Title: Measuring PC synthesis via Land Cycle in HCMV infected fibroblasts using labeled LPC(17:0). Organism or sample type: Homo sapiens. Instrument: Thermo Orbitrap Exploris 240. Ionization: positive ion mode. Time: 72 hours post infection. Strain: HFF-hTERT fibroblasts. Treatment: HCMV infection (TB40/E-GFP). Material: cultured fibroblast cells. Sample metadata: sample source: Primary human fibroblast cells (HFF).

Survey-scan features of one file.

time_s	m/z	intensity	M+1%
544	675.5536	5.1e5	53
544	828.6830	2.1e5	46
544	696.6270	1.4e5	57
544	733.7547	9.3e4	-
545	632.6343	5.7e5	47
545	509.4565	1.8e5	32
546	672.6267	6.1e5	44
546	751.7658	4.4e5	56
546	862.7111	3.9e5	55
546	772.2739	3.9e5	72
546	840.7291	3.3e5	47
546	871.6981	2.7e5	35
546	763.7456	2.0e5	53
546	723.7338	1.9e5	52
546	786.6368	1.6e5	-
546	777.7620	1.3e5	55
546	851.6967	1.3e5	-
546	676.6406	1.0e5	-
546	737.7497	9.8e5	56
546	662.6260	1.4e5	-
546	690.6036	1.2e5	62
546	708.6290	1.0e5	58
546	789.6554	8.4e4	-
548	870.6947	4.6e5	-
548	607.5671	1.5e5	53
548	598.5780	1.3e5	43
548	720.6867	1.3e5	54
548	628.6221	1.1e5	-
549	788.6166	1.2e6	57
549	644.6341	1.2e6	48
549	670.6709	9.7e5	51
549	746.5700	7.4e5	49
549	772.5856	6.1e5	53
549	313.2737	5.8e5	20
549	751.6014	5.4e5	46
549	777.6169	4.4e5	66
549	793.6480	4.3e5	46
549	758.5699	4.3e5	-
549	746.6048	4.2e5	51
549	791.6322	3.8e5	-
549	803.6334	3.0e5	-
549	800.6169	2.9e5	-
549	814.6902	2.9e5	-
549	764.6085	2.7e5	-
549	327.2894	2.1e5	-
549	805.6480	2.1e5	50
549	753.6164	2.0e5	-
549	802.6291	1.7e5	-
549	714.6825	1.7e5	43
549	784.5849	1.5e5	-
549	656.6554	1.4e5	58
549	810.6001	1.3e5	-
549	718.5374	1.3e5	-
549	815.6350	1.3e5	-
549	875.7259	1.3e5	79
549	737.5858	1.2e5	-
549	638.5740	1.2e5	-
549	787.6686	1.1e5	-
549	789.7619	1.1e5	52
549	683.5590	1.0e5	-
549	606.6188	8.9e4	-
549	735.5726	8.5e4	-
549	681.4838	8.1e4	-
550	763.7665	4.4e5	52
550	671.5599	2.4e5	55
550	750.6973	2.2e5	-
550	678.6038	1.9e5	54
550	852.6831	1.7e5	57
550	631.5663	1.2e5	-
550	633.6187	1.1e5	39
550	762.6975	9.2e4	75
550	717.7129	8.6e4	-
550	841.7157	8.2e4	-
550	684.6294	6.2e5	49
550	666.6033	4.0e5	52
550	288.9220	1.2e5	-
550	812.6523	9.7e4	54
551	628.5875	8.0e5	49
551	593.5510	9.5e5	45
551	712.6817	9.0e5	49
551	633.5431	8.1e5	45
551	751.7012	1.3e5	-
551	699.6703	8.9e4	-
551	670.6338	8.9e4	-
552	649.5922	2.6e5	44
552	878.6995	1.4e5	77
552	896.7099	1.3e5	65
552	548.5401	1.1e5	-
552	768.7238	1.0e5	35
552	689.5848	9.1e4	-
553	676.6605	8.5e4	-
555	620.6342	3.9e5	54
555	739.7654	3.5e5	50
555	595.5664	3.1e5	44
555	830.6635	2.4e5	62
555	577.5557	2.3e5	51
555	696.6868	2.0e5	53
555	832.7344	1.2e5	-
555	586.5771	1.2e5	-
555	864.7289	1.0e5	36
555	612.5929	1.0e5	47
555	765.7614	9.6e4	50
555	659.6347	8.2e4	-
556	660.6276	4.6e5	46
556	617.5480	3.6e5	36
556	852.6456	1.1e5	48
557	654.6031	2.4e5	54
557	659.5588	1.6e5	61
557	738.6976	1.5e5	60
557	471.2141	8.7e4	-
558	686.6425	2.4e5	53
559	664.6604	1.0e6	49
559	765.7816	2.1e5	52
559	791.7777	1.4e5	40
559	596.5977	1.3e5	-
559	688.6007	1.3e5	49
559	646.6498	1.1e5	39
559	594.6185	8.9e4	51
560	777.7611	8.1e5	52
560	737.7497	6.3e5	56
560	676.6405	4.1e5	49
560	776.7652	1.8e5	-
560	614.6231	1.7e5	61
560	740.6150	1.6e5	46
560	694.6816	1.6e5	47
560	763.7463	1.5e5	-
560	1322.2640	1.5e5	95
560	858.6942	1.3e5	-
560	723.7338	1.1e5	66
560	709.7186	1.4e5	58
561	679.4308	3.5e5	47
561	780.5513	2.9e5	39
562	676.6604	1.1e6	48
563	605.5479	1.1e6	42
563	675.5535	1.0e6	43
563	684.6865	8.1e5	43
563	658.6494	6.4e5	55
563	327.2894	3.6e5	25
563	777.7825	2.5e5	65
563	600.5918	1.2e5	-
563	565.5552	1.1e6	42
563	692.6184	1.8e5	-
563	776.7131	8.9e4	-
563	691.5271	8.0e4	-
564	560.5761	4.6e5	48
564	481.4250	4.2e5	44
564	1230.1168	3.0e5	97
565	740.6764	1.1e6	45
565	509.4563	5.3e5	36
565	1300.1241	4.5e5	106
565	1295.1661	2.0e5	88
565	854.6997	1.6e5	-
565	759.5727	1.6e5	-
565	454.3973	1.4e5	-
565	680.6189	1.3e5	-
565	814.7129	1.3e5	-
565	697.6088	1.2e5	-
565	842.6988	1.2e5	-
565	572.4887	9.6e4	-
565	656.6189	5.7e5	37
565	709.5288	4.6e5	55
565	724.6804	3.9e5	65
565	783.5343	3.8e5	56
565	777.5165	3.4e5	45
565	728.6604	3.4e5	41
565	691.5651	3.1e5	37
565	769.7083	2.7e5	-
565	732.5342	2.6e5	43
565	884.7099	2.1e5	74
565	1288.1012	2.0e5	68
565	419.2623	1.7e5	-
565	285.2787	1.7e5	-
565	662.6074	1.6e5	54
565	730.6167	1.3e5	-
565	844.6781	1.2e5	-
565	688.1997	1.1e5	-
565	1187.9962	1.0e5	-
565	620.5615	9.8e4	-
565	1216.0260	9.4e4	-
565	735.5735	8.2e4	-
566	784.7190	7.5e5	43
566	686.6103	7.1e5	53
566	656.5828	4.0e5	-
566	700.6267	3.6e5	-
566	1316.1366	3.4e5	95
566	705.5167	3.3e5	49
566	812.7514	3.1e5	-
566	685.6158	2.9e5	-
566	1032.8808	2.6e5	-
566	830.6984	2.4e5	-
566	1037.8359	2.3e5	61
566	1340.1175	2.2e5	99
566	851.5201	2.1e5	42
566	713.5476	1.9e5	-
566	783.7231	1.7e5	-
566	889.7409	1.6e5	-
566	880.7137	1.5e5	-
566	393.2910	1.5e5	-
566	1023.7477	1.5e5	68
566	845.5032	1.5e5	67
566	1005.7363	1.5e5	78
566	738.5451	1.5e5	-
566	1047.7831	1.4e5	64
566	704.6907	1.4e5	-
566	804.6836	1.3e5	-
566	671.6214	1.2e5	-
566	718.5332	1.2e5	-
566	773.5043	9.7e4	-
566	859.6975	9.6e4	-
566	221.1172	9.1e4	-
566	781.5755	8.9e4	-
566	613.1821	8.3e4	-
567	630.4794	1.1e5	-
567	660.6145	9.1e4	-
567	846.2921	5.1e5	84
567	1299.2112	1.1e5	-
567	850.2890	8.8e4	-
568	634.6495	3.9e5	41
569	753.7806	4.5e5	59
569	696.6866	1.9e5	52
569	600.5923	1.6e5	36
569	710.7024	1.4e5	49
569	779.7765	1.2e5	46
569	739.7653	9.9e4	-
570	674.6425	5.8e5	36
570	586.5922	1.7e5	39
570	685.6899	8.9e4	-
570	631.5635	1.8e5	47
570	591.5713	1.5e5	47
571	831.7024	1.3e5	-
571	673.5743	8.2e4	-
572	678.6766	3.0e5	50
572	873.7135	1.1e5	44
573	664.6605	1.1e6	46
573	646.6498	8.8e5	43
573	765.7812	4.0e5	57
573	791.7768	1.1e5	56
573	608.6342	9.9e4	50
573	980.2780	8.5e5	89
573	686.6423	5.1e5	53
575	872.7100	2.0e5	-
575	694.6349	1.1e5	47
576	690.6768	8.3e4	51
577	619.5637	2.4e5	34
577	579.5711	1.6e5	51
578	574.5923	4.6e5	46
578	703.5852	3.9e5	44
578	597.5821	2.0e5	38
579	782.7236	1.2e6	52
579	768.7079	3.0e5	50
579	898.7260	1.7e5	56
579	707.7391	1.7e5	59
579	856.7154	1.2e5	71
579	740.7131	1.8e5	46
579	661.5745	9.8e4	47
579	656.6177	9.2e4	38
580	621.5823	1.2e5	47
582	666.6761	6.9e5	53
582	688.6582	1.8e5	58
582	767.7968	1.3e5	58
587	660.6654	2.9e5	46
587	678.6763	4.3e5	47
587	700.6582	1.9e5	44
587	779.7967	1.8e5	54
589	921.3122	2.0e5	83
589	920.3116	2.1e5	-
591	633.5794	1.3e5	33
591	611.5974	1.2e5	41
591	593.5857	9.8e4	39
592	588.6078	1.2e5	38
592	712.7176	9.3e4	46
592	509.4565	1.7e5	35
593	703.5849	7.6e5	47
593	1054.2969	5.5e5	97
593	768.7069	4.6e5	48
593	740.6764	2.8e5	56
594	635.5973	8.3e5	44
594	754.7285	7.3e5	53
594	675.5900	5.8e5	52
594	670.6346	5.6e5	36
594	584.5613	1.4e5	29
594	537.4875	1.2e5	41
594	712.6820	9.3e4	46
594	725.6409	8.6e4	-
594	740.7119	8.2e4	72
595	724.7177	1.3e5	53
596	468.5139	3.3e5	32
596	680.6917	2.9e5	42
596	552.6080	1.5e5	37
597	451.4874	9.2e5	33
597	473.4693	6.4e5	32
597	684.6138	1.9e5	-
600	616.6026	1.0e5	52
601	722.6665	8.3e4	46
606	1404.9907	1.1e5	93
607	687.6768	8.2e4	56
608	738.7342	8.7e4	61
609	766.7076	2.0e5	48
609	994.3302	1.6e5	79
609	694.7072	1.2e5	54
609	810.7547	6.5e5	56
609	731.6163	1.7e5	52
609	796.7387	1.3e5	52
609	687.5688	1.0e5	50
611	383.3310	1.8e5	30
611	1129.3160	3.8e5	93
611	1128.3155	3.1e5	-
611	799.8137	8.6e4	62
611	604.6029	8.6e4	50
613	706.7073	8.7e4	61
614	630.6185	3.6e5	52
616	738.5436	8.1e4	43
616	1419.0058	3.2e5	85
616	1423.9629	1.6e5	81
620	810.7547	1.0e6	54
620	768.7079	1.6e5	51
621	731.6163	3.5e5	49
621	782.7598	2.3e5	55
621	663.6295	2.2e5	45
621	698.6660	2.2e5	49
621	703.6212	1.7e5	62
621	752.7493	9.9e4	59
621	702.5432	9.3e4	52
622	796.7389	2.5e5	61
622	708.7229	1.6e5	63
623	1445.0213	1.3e5	96
625	618.6181	1.0e5	62
626	1433.0215	3.7e5	99
626	1437.9774	2.1e5	96
626	1415.9948	1.0e5	71
626	1459.9592	1.0e5	78
628	479.5187	7.8e5	39
628	501.5006	4.2e5	42
628	496.5452	3.1e5	36
628	580.6390	1.4e5	48
629	1202.3340	2.4e5	98
630	846.8385	1.1e5	61
632	812.6551	3.0e5	52
632	896.7479	2.4e5	70
632	819.7913	1.3e5	65
632	920.9104	1.1e5	45
632	1460.0408	9.8e4	-
632	655.5661	8.7e4	-
635	1459.0366	1.1e5	-
635	722.7387	8.4e4	52
637	1454.0014	9.9e4	-
637	1474.9788	9.2e4	82
637	681.5818	8.3e4	39
637	1451.9927	1.8e5	-
638	1447.0366	3.8e5	97
638	1473.9756	1.0e5	-
638	1430.0096	8.8e4	100
639	632.6341	1.5e5	39
640	660.5696	2.3e5	39
640	1452.9969	2.1e5	-
640	744.6632	1.2e5	60
640	665.5246	8.1e4	60
642	550.5560	8.0e4	56
647	1276.3531	2.2e5	88
647	1461.0519	2.0e5	94
647	736.7544	1.1e5	47
648	838.7859	5.1e5	59
648	1467.0127	1.1e5	71
648	759.6475	1.3e5	71
649	754.6922	6.5e5	54
650	824.7705	1.9e5	68
650	778.6920	1.5e5	50
650	1466.0080	1.1e5	-
651	740.6765	2.1e5	52
652	862.7858	1.2e5	71
652	1450.0545	1.1e5	58
657	766.6920	1.9e5	56
657	850.7861	1.8e5	-
657	892.7385	1.7e5	53
658	976.8324	9.3e4	69
659	847.8226	2.8e5	49
659	948.9430	1.6e5	70
659	529.5319	1.3e5	33
659	851.7896	1.2e5	41
659	524.5764	9.2e4	41
659	1475.0672	8.9e4	88
659	507.5499	1.6e5	43
660	804.7080	1.3e5	59
662	877.8050	2.1e5	-
663	1350.3721	1.4e5	122
664	792.7077	3.6e5	59
664	876.8016	3.6e5	-
664	797.6633	1.1e5	60
668	888.8016	1.2e5	71
670	780.7078	4.4e5	50
670	864.8017	3.9e5	76
670	850.7851	8.9e4	-
671	785.6633	1.0e5	67
672	823.7548	9.4e4	-
672	831.7271	9.7e4	-
673	818.7233	4.2e5	60
673	823.6790	1.2e5	59
674	978.8481	8.8e5	72
674	902.8171	3.8e5	63
674	914.8170	1.2e5	72
